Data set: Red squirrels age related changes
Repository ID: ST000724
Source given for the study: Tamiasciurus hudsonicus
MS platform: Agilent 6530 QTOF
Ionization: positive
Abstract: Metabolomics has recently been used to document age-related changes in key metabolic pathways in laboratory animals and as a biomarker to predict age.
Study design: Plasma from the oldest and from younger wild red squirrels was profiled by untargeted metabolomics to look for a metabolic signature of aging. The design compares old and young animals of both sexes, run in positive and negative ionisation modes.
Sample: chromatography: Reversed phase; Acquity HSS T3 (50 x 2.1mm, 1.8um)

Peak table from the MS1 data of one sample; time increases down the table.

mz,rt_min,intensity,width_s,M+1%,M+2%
137.046,1.11,1.5e4,8,10,-
123.053,1.11,5.6e3,6,-,-
318.119,1.12,4.9e3,5,18,-
159.026,1.12,3.9e3,8,-,-
101.023,1.13,3.3e3,6,-,-
203.053,1.15,7.3e3,42,-,-
166.069,1.18,7.0e3,8,15,-
152.032,1.22,1.9e4,6,-,-
84.045,1.22,8.0e3,5,-,-
197.006,1.22,3.9e3,10,-,-
269.161,1.25,1.5e4,10,17,-
148.096,1.28,1.1e4,17,8,-
154.046,1.29,1.2e4,5,-,-
294.177,1.29,5.0e3,6,24,-
90.055,1.29,3.8e3,5,-,-
147.594,1.29,3.7e3,5,-,-
132.068,1.30,5.0e3,3,-,-
153.040,1.30,4.5e3,10,-,-
160.103,1.30,4.9e3,4,-,-
219.137,1.32,3.3e3,9,-,-
204.062,1.34,2.4e4,6,12,3
229.155,1.34,1.9e4,34,-,-
220.036,1.35,7.4e3,5,-,-
147.041,1.35,3.7e3,6,-,-
123.044,1.35,5.1e3,7,-,-
101.023,1.35,3.3e3,6,-,-
235.113,1.36,4.6e3,3,-,-
221.094,1.37,2.1e4,5,14,-
173.091,1.37,6.4e3,5,-,-
113.034,1.39,5.5e3,5,-,-
267.059,1.39,4.1e3,6,-,-
127.037,1.42,6.1e3,11,-,-
426.247,1.44,7.9e3,5,52,-
69.070,1.46,5.8e3,11,-,-
241.154,1.46,3.9e3,24,-,-
233.148,1.53,1.0e4,8,14,-
176.066,1.54,3.8e3,13,-,-
247.057,1.55,4.1e3,12,11,-
231.084,1.56,1.9e4,13,10,-
260.160,1.57,3.2e3,6,-,-
322.188,1.59,1.3e4,6,20,5
145.035,1.59,3.5e3,9,-,-
155.084,1.61,4.6e3,9,-,-
164.074,1.64,3.4e3,6,-,-
276.144,1.65,3.0e3,6,-,-
199.084,1.67,9.8e3,5,11,-
129.065,1.70,3.7e3,5,-,-
174.124,1.71,5.2e3,5,-,-
342.841,1.71,3.0e3,4,51,-
105.529,1.72,4.2e3,6,-,-
130.069,1.73,6.4e3,7,-,-
215.021,1.73,6.4e3,6,-,-
175.046,1.74,6.8e3,13,20,-
215.017,1.77,4.6e3,22,-,-
154.050,1.79,1.2e4,6,-,-
203.060,1.80,3.7e3,5,-,-
149.019,1.80,3.3e3,7,-,-
152.070,1.81,8.5e3,10,-,-
189.008,1.82,4.2e3,8,-,-
274.824,1.83,3.5e3,8,51,-
350.084,1.84,5.0e3,10,-,-
298.895,1.85,4.9e3,5,22,-
299.145,1.86,3.5e3,4,-,-
302.176,1.87,6.3e3,6,37,-
168.063,1.87,4.5e3,13,-,-
303.148,1.88,3.6e3,7,-,-
302.178,1.89,7.8e3,5,30,-
269.113,1.89,5.2e3,5,17,-
145.033,1.91,6.5e3,10,12,15
58.066,1.92,7.8e3,9,-,-
184.043,1.92,4.6e3,8,-,-
294.153,1.92,4.5e3,9,-,-
203.053,1.95,3.4e3,24,-,-
262.164,2.02,4.4e3,5,20,-
233.127,2.08,1.4e4,6,27,-
465.246,2.08,4.4e3,6,31,-
203.139,2.10,1.6e4,8,-,-
457.452,2.12,6.7e3,3,52,-
457.703,2.12,6.0e3,4,-,-
189.123,2.13,1.1e4,10,11,-
294.102,2.13,3.1e3,23,-,-
215.139,2.14,7.0e3,7,-,-
139.037,2.14,4.2e3,4,-,-
206.638,2.15,7.8e3,6,26,-
244.141,2.15,5.2e3,7,-,-
271.094,2.18,3.5e3,8,-,-
176.075,2.21,3.8e3,8,-,-
167.056,2.22,4.1e3,11,-,-
192.066,2.23,1.3e4,9,-,-
193.066,2.24,3.7e3,10,-,-
343.168,2.25,7.4e3,4,63,-
188.067,2.26,4.8e3,7,19,-
158.003,2.27,4.4e3,37,19,-
152.071,2.30,1.9e4,5,-,-
350.085,2.30,1.0e4,6,22,3
328.103,2.30,4.3e3,6,20,-
345.130,2.30,3.7e3,5,-,-
227.138,2.30,3.3e3,14,-,-
151.096,2.33,4.7e3,9,-,-
367.150,2.33,4.3e3,12,20,-
247.130,2.36,1.1e4,11,17,3
346.158,2.38,5.2e3,5,53,-
172.976,2.38,4.8e3,38,-,-
84.960,2.40,5.8e3,45,-,-
141.959,2.42,1.6e4,48,-,-
279.102,2.43,5.5e3,5,14,9
125.986,2.45,1.6e4,38,-,-
214.084,2.51,6.1e3,4,-,-
132.068,2.51,4.3e3,8,-,-
182.950,2.51,3.5e3,8,-,-
427.199,2.52,4.2e3,4,26,-
449.182,2.53,4.4e3,4,21,-
247.094,2.55,2.0e4,5,13,-
103.023,2.55,6.1e3,7,12,-
342.122,2.56,1.4e4,6,22,-
149.025,2.57,2.3e4,8,-,-
131.016,2.57,1.5e4,8,13,-
204.007,2.58,3.7e3,7,-,-
239.046,2.60,5.2e3,8,-,-
293.098,2.68,1.2e4,51,17,-
240.102,2.68,3.3e3,3,-,-
132.102,2.69,4.1e3,41,-,-
221.118,2.71,1.4e4,4,-,-
223.086,2.71,6.7e3,7,-,-
199.144,2.72,1.6e4,5,12,-
143.064,2.72,3.0e3,7,-,-
466.230,2.79,3.1e3,10,36,-
290.169,2.82,6.1e3,5,31,-
168.063,2.86,5.9e3,7,-,-
157.083,2.88,4.0e3,7,-,-
311.123,2.90,4.2e3,5,-,-
169.096,2.90,6.5e3,8,12,-
199.109,2.90,3.5e3,9,17,-
118.086,2.91,4.2e3,58,-,-
300.672,2.95,1.6e4,4,37,-
203.139,2.97,4.4e3,8,-,-
182.985,2.99,4.4e3,162,-,-
182.079,3.04,3.0e3,9,-,-
227.138,3.05,5.4e3,8,14,-
423.720,3.08,7.2e3,5,45,-
282.120,3.08,5.3e3,5,-,-
172.072,3.10,1.8e4,5,11,-
116.029,3.16,3.1e3,45,-,-
171.063,3.18,5.8e3,6,-,-
426.407,3.19,6.2e3,5,-,-
355.508,3.20,3.9e3,5,-,-
426.607,3.20,3.7e3,6,-,-
426.207,3.20,5.6e3,5,-,-
284.822,3.20,5.6e3,4,48,-
355.341,3.20,3.8e3,5,62,-
146.117,3.25,4.0e3,6,-,-
141.959,3.32,1.6e4,162,-,-
220.118,3.39,6.1e3,5,15,-
242.100,3.39,4.1e3,5,14,-
97.969,3.40,3.2e3,58,-,-
261.102,3.49,6.0e3,6,24,-
225.123,3.50,4.1e3,9,18,-
59.050,3.52,3.5e3,6,-,-
355.701,3.54,1.2e4,4,42,-
280.129,3.54,4.1e3,8,-,-
231.084,3.54,3.2e3,5,-,-
146.117,3.56,1.2e4,5,11,-
407.185,3.56,3.9e3,4,33,-
100.112,3.56,4.4e3,5,-,-
61.008,3.60,5.0e3,8,-,-
479.212,3.61,4.4e3,6,53,-
203.023,3.62,5.6e3,3,-,-
573.300,3.64,1.6e4,4,26,7
118.081,3.66,3.1e3,4,-,-
217.105,3.66,1.2e4,8,-,-
195.123,3.66,3.3e3,8,-,-
230.077,3.66,3.1e3,8,-,-
243.053,3.67,5.4e3,9,21,70
209.097,3.68,1.1e4,6,-,-
132.084,3.68,5.9e3,5,-,-
144.079,3.68,4.3e3,7,-,-
433.164,3.68,4.0e3,7,35,-
159.092,3.69,1.2e4,7,-,-
146.061,3.69,8.9e3,7,-,-
161.085,3.69,6.3e3,7,-,-
133.079,3.69,3.9e3,7,-,-
130.065,3.69,3.3e3,8,-,-
431.170,3.69,3.0e3,7,39,-
147.059,3.70,6.0e3,7,-,-
785.452,3.71,3.7e3,6,46,16
528.249,3.72,5.4e3,7,26,-
393.230,3.72,3.5e3,5,45,-
312.131,3.75,4.7e3,6,-,-
317.693,3.76,4.1e3,4,36,-
264.629,3.78,1.1e4,5,38,-
139.073,3.85,1.4e4,5,14,-
319.527,3.86,3.2e3,5,40,-
343.713,3.89,3.9e3,5,44,-
219.058,3.89,3.0e3,6,-,-
59.050,3.90,7.7e3,5,-,-
135.101,3.90,4.0e3,6,-,-
352.180,3.95,3.4e3,5,-,-
118.086,3.96,4.1e3,51,-,-
404.241,3.97,3.8e3,5,-,-
312.185,4.06,4.3e3,4,-,-
